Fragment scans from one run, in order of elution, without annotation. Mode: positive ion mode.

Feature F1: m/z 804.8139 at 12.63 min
peaks = [(226.950, 100.0), (294.934, 22.0), (422.880, 14.6), (430.911, 62.6), (469.927, 16.5), (498.898, 23.1), (566.885, 19.8), (591.442, 15.1), (598.861, 22.5), (603.120, 16.5), (607.900, 14.6), (634.869, 28.0), (702.865, 25.3), (770.841, 20.3)]

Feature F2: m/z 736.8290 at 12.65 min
peaks = [(158.963, 49.8), (226.950, 100.0), (227.947, 28.6), (294.935, 21.4), (362.932, 41.7), (371.213, 14.7), (430.915, 41.7), (431.923, 13.1), (498.903, 24.5), (566.888, 27.4), (634.865, 13.9), (634.909, 12.5), (702.862, 29.7), (734.661, 12.5)]

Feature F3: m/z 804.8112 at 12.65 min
peaks = [(64.971, 12.3), (226.951, 100.0), (276.942, 13.7), (362.922, 41.7), (405.919, 16.7), (430.908, 11.6), (498.894, 37.5), (515.878, 12.0), (522.587, 30.4), (537.946, 13.9), (598.842, 15.1), (702.863, 12.3), (719.849, 11.8), (770.853, 34.4)]

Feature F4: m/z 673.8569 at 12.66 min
peaks = [(158.964, 22.8), (200.949, 100.0), (226.953, 62.9), (265.959, 83.1), (268.955, 22.2), (298.929, 20.8), (331.210, 18.6), (336.927, 36.8), (362.948, 18.6), (404.917, 23.4), (421.899, 20.5), (430.916, 26.0), (566.908, 20.2), (576.468, 19.5)]

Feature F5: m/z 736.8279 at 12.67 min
peaks = [(200.952, 11.4), (226.951, 100.0), (227.962, 12.6), (294.939, 18.7), (362.931, 43.6), (394.889, 11.0), (430.915, 50.7), (431.918, 12.6), (495.583, 12.2), (498.904, 33.1), (566.892, 42.8), (634.875, 17.2), (702.877, 15.8), (733.508, 12.2)]

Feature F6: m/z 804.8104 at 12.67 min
peaks = [(158.970, 19.4), (226.950, 100.0), (242.929, 25.2), (294.941, 26.5), (362.929, 52.7), (363.939, 20.2), (430.914, 36.0), (532.886, 18.9), (566.883, 40.2), (634.867, 42.3), (673.932, 16.0), (702.865, 22.3), (770.867, 36.2), (803.079, 16.3)]

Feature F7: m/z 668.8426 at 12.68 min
peaks = [(158.965, 14.6), (226.952, 100.0), (227.950, 12.5), (294.936, 13.9), (328.891, 12.5), (362.927, 25.0), (363.933, 16.0), (395.003, 11.1), (396.924, 11.1), (430.912, 42.2), (498.891, 16.4), (566.886, 14.8), (567.901, 10.9), (634.867, 14.8)]

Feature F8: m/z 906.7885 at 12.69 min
peaks = [(158.963, 10.1), (226.950, 63.5), (227.952, 9.1), (270.983, 9.1), (294.940, 20.5), (362.929, 64.9), (404.934, 8.0), (430.912, 100.0), (431.922, 8.7), (498.901, 78.9), (566.889, 48.6), (567.884, 14.0), (634.878, 10.8), (702.863, 18.4)]

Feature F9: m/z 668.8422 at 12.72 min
peaks = [(226.950, 100.0), (228.960, 7.1), (265.956, 7.2), (294.936, 22.8), (362.925, 25.3), (363.940, 9.3), (395.917, 7.3), (398.837, 7.8), (430.913, 33.7), (431.089, 7.2), (498.902, 26.7), (500.904, 7.8), (566.888, 7.1), (634.872, 9.1)]

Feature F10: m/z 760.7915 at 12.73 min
peaks = [(106.951, 20.6), (158.963, 38.1), (216.915, 32.3), (218.912, 22.0), (226.951, 100.0), (265.961, 45.7), (284.910, 22.0), (294.941, 34.4), (362.926, 47.8), (420.883, 60.5), (433.369, 20.3), (463.369, 19.9), (467.327, 20.3), (722.477, 22.7)]

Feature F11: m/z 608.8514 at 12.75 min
peaks = [(158.966, 22.4), (200.955, 100.0), (226.955, 63.7), (265.968, 14.7), (268.949, 20.6), (270.981, 15.5), (294.941, 26.3), (336.937, 54.9), (401.958, 18.3), (404.920, 20.6), (406.928, 24.5), (472.916, 19.8), (541.345, 17.5), (577.913, 18.3)]

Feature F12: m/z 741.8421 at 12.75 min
peaks = [(158.962, 16.1), (200.955, 37.3), (226.955, 100.0), (264.906, 17.3), (265.964, 75.8), (294.943, 27.1), (331.219, 19.4), (336.930, 41.8), (362.935, 38.3), (404.920, 26.3), (430.920, 44.7), (472.905, 21.2), (599.872, 15.8), (603.504, 17.3)]

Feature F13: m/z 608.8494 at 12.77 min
peaks = [(129.994, 19.6), (184.138, 20.8), (226.964, 68.4), (265.978, 76.5), (266.977, 23.2), (294.958, 17.8), (333.979, 19.3), (336.949, 100.0), (362.942, 32.8), (379.933, 19.0), (404.937, 75.0), (405.927, 18.1), (430.944, 21.7), (473.924, 21.1)]

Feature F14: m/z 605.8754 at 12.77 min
peaks = [(90.981, 37.5), (129.998, 26.6), (158.973, 51.5), (200.962, 79.2), (202.964, 17.7), (216.948, 20.8), (226.965, 73.4), (265.977, 100.0), (330.187, 18.1), (336.941, 21.5), (354.903, 17.7), (362.945, 19.1), (524.876, 18.4), (603.457, 19.5)]

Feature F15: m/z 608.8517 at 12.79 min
peaks = [(158.979, 26.4), (197.997, 26.6), (200.971, 100.0), (226.974, 21.4), (238.968, 10.7), (265.992, 9.2), (267.003, 14.2), (271.020, 8.9), (336.961, 21.2), (361.222, 12.9), (362.965, 12.4), (393.229, 10.2), (404.258, 10.7), (447.990, 10.7)]

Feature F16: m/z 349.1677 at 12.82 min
peaks = [(107.088, 75.0), (139.096, 100.0), (214.053, 56.9), (230.087, 56.9), (231.103, 76.3), (232.084, 82.0), (240.087, 36.1), (257.179, 61.1), (293.221, 45.8), (303.192, 51.4)]

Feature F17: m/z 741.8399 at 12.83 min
peaks = [(200.981, 68.7), (226.982, 92.2), (242.966, 35.4), (266.002, 100.0), (333.988, 28.2), (336.973, 36.7), (362.980, 32.0), (401.992, 31.3), (404.971, 41.5), (430.975, 25.5), (472.984, 22.1), (504.921, 22.4), (571.895, 26.9), (660.962, 22.8)]

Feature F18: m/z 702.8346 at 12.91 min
peaks = [(158.986, 14.1), (226.983, 100.0), (227.985, 7.5), (294.981, 12.0), (362.977, 29.6), (430.975, 12.0)]

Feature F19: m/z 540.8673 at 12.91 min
peaks = [(123.063, 13.0), (130.006, 26.0), (143.119, 14.5), (158.986, 37.7), (165.174, 15.2), (174.956, 14.7), (198.001, 13.2), (200.981, 100.0), (226.981, 36.8), (228.992, 14.5), (230.957, 13.7), (243.131, 14.7), (535.542, 14.0), (539.362, 14.0)]

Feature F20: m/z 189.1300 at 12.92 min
peaks = [(116.078, 17.3), (131.097, 20.1), (134.115, 100.0), (135.121, 20.7), (143.095, 18.2), (145.107, 17.9), (146.125, 16.4), (148.129, 21.0), (149.112, 20.4), (149.143, 32.8), (150.149, 17.3), (159.115, 19.8), (173.131, 19.5), (174.137, 17.3)]

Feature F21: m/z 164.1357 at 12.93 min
peaks = [(91.064, 8.0), (95.082, 6.8), (118.074, 7.8), (120.095, 14.1), (121.099, 19.9), (122.113, 7.6), (132.100, 7.0), (134.112, 69.0), (135.120, 100.0), (136.121, 14.8), (148.128, 19.0), (148.196, 8.0), (149.136, 28.6), (150.139, 7.7)]

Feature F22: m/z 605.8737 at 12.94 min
peaks = [(158.981, 21.6), (198.991, 14.9), (200.975, 62.4), (207.153, 15.8), (226.977, 63.5), (230.084, 27.1), (265.991, 100.0), (267.087, 13.2), (277.345, 13.2), (336.964, 35.3), (363.967, 13.2), (393.369, 14.1), (420.919, 13.4), (445.775, 13.9)]

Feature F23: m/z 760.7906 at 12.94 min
peaks = [(158.981, 25.1), (200.978, 29.8), (226.976, 100.0), (294.973, 17.8), (336.968, 33.3), (352.935, 39.7), (353.144, 19.7), (354.948, 23.5), (362.966, 45.1), (418.973, 17.1), (420.933, 42.2), (430.964, 26.3), (540.947, 43.5), (682.911, 17.1)]

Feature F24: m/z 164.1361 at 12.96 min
peaks = [(91.064, 5.1), (106.078, 6.6), (107.081, 8.1), (118.084, 7.2), (119.085, 7.3), (120.090, 43.7), (121.097, 13.3), (122.107, 14.8), (131.081, 5.3), (134.108, 84.7), (135.115, 100.0), (136.119, 26.5), (148.124, 13.5), (149.131, 12.5)]

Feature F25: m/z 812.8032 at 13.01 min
peaks = [(135.113, 18.1), (150.133, 41.6), (226.960, 100.0), (336.935, 22.5), (362.939, 24.4), (401.951, 45.0), (404.937, 21.6), (430.932, 40.3), (469.946, 21.9), (472.920, 28.8), (498.916, 22.8), (540.912, 22.8), (608.896, 22.5), (673.918, 21.3)]

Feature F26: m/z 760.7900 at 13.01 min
peaks = [(205.135, 15.1), (216.927, 26.7), (226.960, 100.0), (352.910, 31.6), (362.944, 22.5), (420.903, 18.5), (422.886, 23.4), (430.934, 15.6), (472.273, 14.5), (472.916, 18.0), (551.340, 18.0), (608.899, 23.4), (692.892, 14.9), (756.778, 15.8)]

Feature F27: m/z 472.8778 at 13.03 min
peaks = [(129.989, 30.1), (130.161, 24.1), (135.001, 20.4), (158.967, 35.6), (174.014, 21.3), (176.980, 23.6), (200.062, 32.4), (200.954, 100.0), (226.965, 20.4), (228.952, 22.2), (230.067, 27.3), (323.187, 23.1), (399.177, 21.8), (429.255, 25.9)]

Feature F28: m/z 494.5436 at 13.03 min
peaks = [(123.041, 29.8), (158.964, 100.0), (191.100, 32.2), (216.921, 29.2), (217.942, 31.0), (226.959, 59.7), (251.163, 35.7), (291.095, 32.7), (332.901, 37.4), (352.895, 32.2), (374.886, 33.9), (389.263, 32.7), (408.793, 29.8), (418.390, 34.5)]

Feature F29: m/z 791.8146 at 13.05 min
peaks = [(158.967, 20.9), (197.975, 13.0), (200.952, 23.0), (226.951, 100.0), (271.111, 12.0), (362.920, 13.2), (430.914, 22.8), (448.911, 13.0), (498.897, 19.7), (522.598, 13.9), (569.856, 12.0), (608.875, 21.3), (608.938, 14.5), (676.858, 16.4)]

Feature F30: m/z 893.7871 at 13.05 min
peaks = [(158.967, 17.8), (226.951, 100.0), (295.940, 20.4), (362.933, 39.1), (430.915, 31.9), (498.895, 23.3), (511.919, 22.4), (556.865, 32.2), (624.848, 32.5), (624.890, 21.3), (634.899, 27.3), (692.848, 27.6), (693.872, 17.8), (760.832, 18.7)]

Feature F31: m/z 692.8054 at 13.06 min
peaks = [(158.964, 43.9), (176.006, 15.1), (200.955, 18.6), (216.924, 23.2), (226.950, 100.0), (228.951, 22.0), (281.940, 16.6), (284.900, 15.1), (310.004, 14.1), (352.901, 31.1), (362.930, 31.6), (367.911, 16.6), (404.914, 32.8), (420.878, 18.1)]

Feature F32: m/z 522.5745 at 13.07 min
peaks = [(123.123, 54.4), (129.987, 40.4), (140.993, 46.5), (158.965, 43.0), (174.009, 50.8), (179.070, 56.1), (200.952, 100.0), (207.098, 40.4), (226.949, 43.0), (270.315, 38.6), (301.105, 48.2), (336.941, 40.4), (429.241, 53.5), (519.261, 42.1)]

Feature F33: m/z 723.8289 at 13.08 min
peaks = [(158.961, 23.3), (226.952, 100.0), (265.957, 15.1), (294.951, 16.5), (362.927, 40.2), (404.918, 26.7), (430.914, 35.8), (448.901, 18.4), (472.902, 29.1), (498.904, 17.7), (540.891, 26.3), (566.901, 27.0), (608.864, 20.9), (676.880, 15.1)]

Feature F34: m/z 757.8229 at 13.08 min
peaks = [(158.960, 38.0), (200.958, 16.2), (226.952, 100.0), (336.923, 20.8), (352.900, 18.5), (362.925, 37.4), (430.912, 14.1), (488.878, 17.9), (498.905, 14.8), (540.890, 21.8), (556.854, 14.5), (566.896, 18.1), (608.861, 13.1), (676.862, 27.9)]

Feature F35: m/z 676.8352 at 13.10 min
peaks = [(158.964, 19.6), (200.952, 47.1), (226.950, 49.0), (242.925, 22.1), (336.925, 100.0), (337.931, 21.9), (404.916, 88.8), (404.960, 14.9), (430.917, 19.1), (431.908, 15.8), (472.902, 74.8), (498.899, 19.6), (540.887, 17.0), (584.875, 15.8)]

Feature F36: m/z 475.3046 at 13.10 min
peaks = [(158.963, 44.2), (163.073, 20.2), (200.950, 100.0), (206.037, 19.7), (209.079, 17.8), (226.956, 25.5), (232.072, 26.9), (269.079, 21.6), (470.262, 14.4), (471.122, 13.9), (472.042, 13.9), (472.263, 24.5), (473.215, 25.5), (473.338, 26.4)]

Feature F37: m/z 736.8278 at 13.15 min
peaks = [(158.963, 9.8), (226.950, 100.0), (227.954, 7.3), (228.949, 7.0), (294.938, 10.2), (362.924, 64.0), (364.937, 5.4), (430.914, 31.8), (498.899, 9.2), (499.904, 6.1), (566.886, 20.6), (625.871, 5.3), (634.878, 15.8), (702.867, 19.3)]

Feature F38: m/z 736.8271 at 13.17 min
peaks = [(158.963, 14.2), (226.952, 86.3), (227.961, 8.0), (242.930, 7.4), (244.956, 12.6), (294.936, 19.2), (362.927, 56.8), (363.938, 9.5), (430.916, 100.0), (431.916, 8.0), (498.900, 29.2), (566.890, 30.5), (634.875, 15.6), (702.868, 17.7)]

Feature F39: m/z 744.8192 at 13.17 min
peaks = [(158.966, 27.4), (200.952, 41.7), (201.946, 7.0), (226.950, 32.6), (242.924, 12.3), (266.968, 8.1), (336.927, 100.0), (362.926, 11.5), (404.918, 32.6), (422.885, 6.5), (430.916, 27.4), (472.903, 16.2), (498.901, 12.8), (514.875, 12.8)]

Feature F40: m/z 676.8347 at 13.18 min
peaks = [(158.962, 17.2), (177.963, 7.4), (200.952, 100.0), (226.951, 53.1), (268.939, 18.9), (294.939, 7.7), (336.925, 63.2), (362.927, 24.7), (378.913, 9.2), (404.923, 13.2), (430.914, 9.1), (446.898, 16.1), (472.905, 7.3), (514.891, 13.2)]

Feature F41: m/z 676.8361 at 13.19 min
peaks = [(158.964, 11.0), (200.951, 100.0), (201.967, 9.0), (226.951, 67.8), (242.926, 7.0), (243.945, 6.5), (268.941, 9.2), (310.971, 7.0), (336.927, 79.5), (337.921, 7.5), (362.927, 17.2), (404.921, 12.1), (430.909, 15.5), (595.813, 7.4)]

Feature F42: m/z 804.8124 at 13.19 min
peaks = [(158.965, 31.8), (226.951, 100.0), (280.101, 10.4), (288.966, 11.4), (294.939, 31.4), (362.930, 35.1), (430.917, 42.3), (498.903, 20.7), (532.840, 10.4), (566.886, 14.6), (634.886, 14.9), (702.863, 20.9), (770.860, 17.2), (771.881, 10.2)]

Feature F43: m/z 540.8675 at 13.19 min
peaks = [(158.964, 12.5), (200.952, 100.0), (201.956, 7.0), (226.952, 25.0), (227.956, 5.4), (231.930, 5.6), (242.937, 6.5), (264.927, 6.0), (304.919, 5.6), (308.886, 5.3), (310.894, 5.1), (311.009, 7.3), (336.937, 5.5), (378.895, 8.3)]

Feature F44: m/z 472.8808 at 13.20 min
peaks = [(132.972, 16.0), (135.001, 16.0), (158.963, 66.3), (159.962, 18.6), (200.952, 100.0), (209.165, 12.8), (226.952, 18.3), (279.189, 16.9), (280.911, 13.7), (288.932, 12.5), (310.940, 17.7), (328.885, 13.1), (337.019, 14.2), (428.178, 11.9)]

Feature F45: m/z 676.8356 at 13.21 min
peaks = [(158.963, 12.4), (200.951, 100.0), (226.950, 40.2), (242.926, 13.9), (294.939, 13.5), (313.136, 9.0), (336.925, 68.9), (378.917, 9.1), (404.911, 10.4), (406.882, 10.1), (430.918, 15.2), (444.869, 15.6), (447.920, 9.7), (514.899, 9.0)]

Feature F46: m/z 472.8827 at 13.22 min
peaks = [(135.001, 34.7), (136.004, 26.5), (158.965, 28.6), (174.956, 34.0), (197.069, 28.6), (200.952, 100.0), (226.950, 89.8), (240.923, 36.7), (243.938, 27.9), (246.941, 27.9), (272.939, 26.5), (284.940, 30.6), (324.087, 35.4), (471.329, 30.6)]

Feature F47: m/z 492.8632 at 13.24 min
peaks = [(158.963, 21.5), (200.951, 23.7), (220.933, 100.0), (226.952, 18.6), (238.947, 15.5), (262.922, 10.6), (278.909, 13.0), (282.888, 13.7), (288.920, 64.2), (300.907, 12.4), (346.904, 12.2), (408.852, 12.6), (411.007, 13.3), (428.227, 12.8)]

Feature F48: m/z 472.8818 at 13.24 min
peaks = [(106.950, 20.7), (123.042, 14.6), (158.962, 20.4), (200.951, 100.0), (204.953, 17.3), (226.949, 29.2), (236.943, 19.5), (237.102, 23.7), (242.936, 14.6), (280.914, 16.1), (292.907, 21.0), (302.906, 14.9), (316.899, 15.5), (363.258, 16.7)]

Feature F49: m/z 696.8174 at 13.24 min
peaks = [(226.953, 39.7), (246.941, 8.2), (288.922, 100.0), (290.929, 9.7), (294.944, 10.6), (346.863, 8.2), (356.910, 15.7), (392.882, 12.6), (418.887, 12.6), (420.903, 8.4), (424.891, 12.6), (482.890, 9.1), (486.874, 11.8), (560.858, 8.5)]

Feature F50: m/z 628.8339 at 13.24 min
peaks = [(90.981, 7.3), (158.963, 7.2), (200.951, 14.7), (220.932, 31.0), (226.950, 25.9), (243.932, 5.1), (277.078, 7.0), (288.920, 100.0), (290.924, 5.6), (336.926, 5.0), (356.911, 8.3), (398.893, 5.2), (416.858, 5.1), (424.890, 8.5)]

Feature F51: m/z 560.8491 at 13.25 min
peaks = [(158.962, 14.6), (218.924, 16.6), (220.933, 100.0), (221.940, 10.8), (226.950, 38.3), (242.901, 10.9), (262.920, 18.8), (288.921, 96.5), (289.244, 10.4), (289.926, 15.0), (350.892, 14.4), (352.890, 11.3), (414.898, 19.0), (418.871, 16.6)]

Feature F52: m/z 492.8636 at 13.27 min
peaks = [(194.935, 14.5), (220.878, 14.7), (220.934, 100.0), (221.944, 10.2), (222.935, 10.0), (226.953, 12.4), (262.921, 14.7), (288.923, 46.8), (289.915, 10.9), (290.924, 17.2), (352.904, 10.9), (356.909, 10.9), (416.870, 12.2), (467.826, 12.4)]

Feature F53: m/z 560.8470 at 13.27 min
peaks = [(158.965, 28.9), (218.927, 17.5), (220.934, 88.2), (226.948, 18.4), (288.919, 100.0), (289.922, 18.7), (294.943, 19.3), (300.986, 18.1), (372.202, 18.7), (399.851, 18.1), (425.877, 17.5), (463.840, 16.6), (473.798, 16.6), (485.791, 17.5)]

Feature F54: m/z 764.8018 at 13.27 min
peaks = [(200.952, 16.1), (220.940, 15.0), (226.949, 36.0), (288.924, 100.0), (354.941, 13.2), (388.970, 16.3), (418.887, 15.5), (424.894, 43.5), (425.891, 16.3), (432.304, 14.0), (484.130, 15.5), (487.850, 13.5), (564.843, 13.7), (722.386, 14.5)]

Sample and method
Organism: Acropora yongei
MS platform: maXis
Material: coral tissue extract
Method: C18 UPLC, positive ESI, maXis Q-TOF
Extract: 70% methanol
Project: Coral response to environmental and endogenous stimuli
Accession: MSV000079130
